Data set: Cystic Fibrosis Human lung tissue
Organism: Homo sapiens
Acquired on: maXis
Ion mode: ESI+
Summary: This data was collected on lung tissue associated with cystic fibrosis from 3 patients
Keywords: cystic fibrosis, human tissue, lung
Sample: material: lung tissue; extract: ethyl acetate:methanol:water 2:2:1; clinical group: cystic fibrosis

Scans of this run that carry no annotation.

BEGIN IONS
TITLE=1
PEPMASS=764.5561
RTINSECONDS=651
120.966 3
124.997 4
146.980 12
184.074 100
185.074 6
577.516 7
603.549 4
627.511 4
627.545 4
760.576 5
764.553 10
END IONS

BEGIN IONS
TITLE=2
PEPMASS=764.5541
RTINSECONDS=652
125.000 5
146.982 10
184.074 100
577.524 4
760.581 4
764.552 9
END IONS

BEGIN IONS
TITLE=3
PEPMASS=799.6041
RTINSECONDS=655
124.999 5
146.982 13
184.074 100
185.077 7
186.077 4
780.550 3
790.567 4
795.602 15
796.610 13
797.596 6
799.612 8
END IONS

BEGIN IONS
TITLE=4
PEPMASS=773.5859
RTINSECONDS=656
124.999 3
184.073 100
185.076 8
769.584 5
770.594 7
771.607 5
773.586 17
END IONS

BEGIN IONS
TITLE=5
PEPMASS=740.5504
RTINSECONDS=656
146.984 5
184.073 100
185.076 7
603.534 15
740.553 8
END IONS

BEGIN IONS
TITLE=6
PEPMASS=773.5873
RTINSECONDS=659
124.999 4
184.073 100
185.076 10
769.589 5
770.601 14
771.607 7
773.586 9
END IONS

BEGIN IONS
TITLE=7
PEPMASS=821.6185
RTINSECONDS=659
146.979 15
147.986 7
184.073 100
185.075 6
186.074 7
635.501 6
694.507 8
817.593 10
818.592 17
819.601 9
821.618 18
END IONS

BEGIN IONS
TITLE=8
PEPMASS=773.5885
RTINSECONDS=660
184.074 100
185.077 8
769.594 3
770.600 15
771.613 10
773.587 7
END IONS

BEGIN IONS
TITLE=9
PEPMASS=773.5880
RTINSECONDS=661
184.073 100
185.076 8
769.591 5
770.601 20
771.607 14
773.590 7
END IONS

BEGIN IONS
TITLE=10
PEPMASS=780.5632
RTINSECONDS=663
146.980 11
184.073 100
185.075 5
575.504 3
597.479 5
598.498 3
756.541 5
780.557 11
END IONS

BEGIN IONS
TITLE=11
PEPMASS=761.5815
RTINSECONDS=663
124.999 6
146.981 6
184.073 100
185.077 8
186.078 4
577.529 4
756.545 3
757.550 11
758.565 27
759.574 13
761.579 6
END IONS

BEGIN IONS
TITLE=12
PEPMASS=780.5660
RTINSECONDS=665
104.105 4
125.001 3
146.982 9
184.073 100
185.075 4
599.497 3
734.573 5
756.544 4
757.553 9
780.570 15
END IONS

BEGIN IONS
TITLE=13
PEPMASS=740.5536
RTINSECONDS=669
125.000 7
146.980 4
184.073 100
185.077 19
186.076 9
187.079 3
603.534 6
736.573 24
737.575 14
738.571 8
740.554 5
END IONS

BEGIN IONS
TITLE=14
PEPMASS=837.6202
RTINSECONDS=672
125.003 12
146.983 19
184.074 100
185.074 15
186.075 8
650.517 9
652.595 6
653.528 6
774.510 7
775.534 7
833.585 46
834.588 33
835.575 9
837.620 18
END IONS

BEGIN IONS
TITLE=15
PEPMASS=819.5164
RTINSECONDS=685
146.982 8
184.073 100
185.076 9
337.271 10
338.281 7
385.269 9
573.492 5
756.546 9
760.585 12
815.696 7
816.583 6
816.624 11
816.686 8
817.581 6
END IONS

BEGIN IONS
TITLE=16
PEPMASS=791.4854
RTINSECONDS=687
184.073 100
185.077 8
311.259 9
312.262 15
361.266 7
362.274 6
481.234 7
604.532 6
734.568 16
735.568 7
756.557 8
788.623 11
788.657 5
789.634 5
END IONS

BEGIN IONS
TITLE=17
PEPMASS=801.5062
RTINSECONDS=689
149.023 77
150.026 11
167.034 14
184.072 48
261.149 6
279.153 6
301.145 8
391.282 33
392.287 9
413.265 100
414.266 21
782.560 10
798.547 6
799.592 7
END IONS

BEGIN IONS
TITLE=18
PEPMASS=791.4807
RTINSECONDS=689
146.983 6
184.073 100
185.078 10
311.259 9
312.264 7
313.270 10
339.290 9
361.268 8
431.215 8
481.221 7
734.566 14
756.555 9
787.614 6
791.478 14
END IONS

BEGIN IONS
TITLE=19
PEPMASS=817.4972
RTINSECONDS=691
184.074 100
185.079 14
337.275 27
338.276 33
339.280 11
361.274 21
362.279 10
363.282 12
481.233 19
629.553 8
813.687 12
814.686 12
815.698 13
817.495 38
END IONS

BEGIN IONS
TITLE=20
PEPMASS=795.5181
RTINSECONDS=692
125.001 5
146.982 12
184.074 100
185.079 8
337.274 20
338.276 7
339.287 5
361.275 15
734.573 5
756.548 4
760.588 4
782.565 6
783.565 4
792.487 3
END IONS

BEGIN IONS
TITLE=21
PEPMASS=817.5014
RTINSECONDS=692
184.074 100
185.076 13
337.272 32
338.278 31
339.284 17
361.275 19
362.277 27
363.285 12
457.234 20
481.233 19
813.685 12
814.686 12
815.693 17
817.502 53
END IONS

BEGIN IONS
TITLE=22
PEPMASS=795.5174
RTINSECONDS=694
120.965 6
146.981 7
184.074 100
185.078 9
186.076 5
337.275 33
339.287 11
359.253 5
361.274 11
457.232 15
756.553 5
760.585 7
782.566 5
793.493 34
END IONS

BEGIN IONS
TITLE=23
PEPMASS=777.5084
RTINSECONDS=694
125.001 9
146.982 12
155.012 7
184.074 100
337.274 12
339.291 11
361.273 11
387.289 10
591.543 11
637.552 8
756.557 9
774.538 14
775.545 16
775.645 17
END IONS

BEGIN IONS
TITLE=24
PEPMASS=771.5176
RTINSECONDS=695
146.983 7
184.073 100
185.076 8
337.274 28
338.275 4
339.286 3
577.510 3
599.502 4
756.547 8
757.551 4
760.585 9
761.596 5
768.576 7
769.585 7
END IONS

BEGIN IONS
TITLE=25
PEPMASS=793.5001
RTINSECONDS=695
120.968 7
124.999 7
146.982 11
184.073 100
337.272 67
338.276 54
339.285 22
359.258 7
457.232 22
458.235 9
734.568 8
757.543 7
761.591 7
793.497 48
END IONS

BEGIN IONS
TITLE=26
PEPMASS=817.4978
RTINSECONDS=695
184.073 100
185.076 11
337.273 15
338.278 8
359.254 10
363.287 13
459.253 7
461.204 7
813.617 7
813.681 10
814.686 11
815.485 15
815.701 12
817.496 16
END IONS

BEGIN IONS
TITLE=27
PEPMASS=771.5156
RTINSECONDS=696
125.001 6
146.982 14
184.073 100
185.075 7
337.272 23
338.274 7
339.289 5
577.518 3
756.546 8
757.554 4
760.581 12
761.593 6
768.589 10
769.592 6
END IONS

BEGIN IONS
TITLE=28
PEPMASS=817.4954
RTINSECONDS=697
184.074 100
185.077 11
337.274 8
361.271 5
363.288 5
461.206 8
462.209 5
630.545 4
760.579 8
813.683 11
814.684 17
815.476 9
815.691 8
817.495 10
END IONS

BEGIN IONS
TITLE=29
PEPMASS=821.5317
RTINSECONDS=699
120.964 10
146.981 14
184.073 100
185.079 9
337.275 21
338.275 15
339.289 11
385.271 12
483.254 10
756.550 19
761.583 11
818.499 11
818.602 9
819.507 11
END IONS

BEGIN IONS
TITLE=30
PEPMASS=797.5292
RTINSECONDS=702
146.982 8
184.073 100
185.075 10
337.277 5
359.257 5
364.293 5
756.547 6
760.598 12
761.569 7
782.568 10
783.578 6
794.500 7
794.598 19
795.613 14
END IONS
